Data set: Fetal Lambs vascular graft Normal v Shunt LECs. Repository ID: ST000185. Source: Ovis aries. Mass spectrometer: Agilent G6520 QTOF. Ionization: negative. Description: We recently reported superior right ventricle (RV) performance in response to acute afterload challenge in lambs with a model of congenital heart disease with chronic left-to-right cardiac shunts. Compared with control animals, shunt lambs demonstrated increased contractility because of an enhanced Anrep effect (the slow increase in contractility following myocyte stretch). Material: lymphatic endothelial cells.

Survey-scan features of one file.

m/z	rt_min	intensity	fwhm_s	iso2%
1024.932	10.65	1.4e3	56	-
741.941	10.65	1.4e3	37	-
1032.919	10.65	1.4e3	38	-
698.943	10.65	1.3e3	24	-
963.900	10.65	1.3e3	8	-
591.009	10.66	3.9e3	63	-
884.941	10.66	3.3e3	65	-
860.971	10.66	2.9e3	46	-
300.961	10.66	2.0e3	16	-
658.969	10.66	1.8e3	20	-
599.956	10.66	1.6e3	34	-
704.925	10.66	1.6e3	42	-
808.942	10.66	1.4e3	34	-
1072.904	10.66	1.4e3	17	-
647.953	10.66	1.3e3	39	-
669.959	10.66	1.3e3	38	-
1058.895	10.66	1.3e3	19	-
270.941	10.66	1.2e3	9	-
898.933	10.68	3.2e3	69	-
765.979	10.68	1.9e3	29	-
572.951	10.68	1.5e3	9	-
708.939	10.68	1.5e3	46	-
1116.895	10.68	1.4e3	19	-
862.928	10.68	1.3e3	37	-
803.947	10.68	1.3e3	46	-
1130.901	10.68	1.3e3	41	-
844.962	10.70	4.4e3	57	-
870.935	10.70	3.5e3	66	-
846.968	10.70	3.4e3	45	-
936.916	10.70	2.4e3	45	-
643.982	10.70	1.9e3	46	-
704.918	10.70	1.9e3	13	-
840.913	10.70	1.8e3	12	-
556.941	10.70	1.8e3	41	-
667.945	10.70	1.8e3	71	-
850.955	10.70	1.7e3	25	-
662.931	10.70	1.6e3	30	-
857.946	10.70	1.6e3	49	-
869.923	10.70	1.4e3	44	-
823.932	10.70	1.3e3	25	-
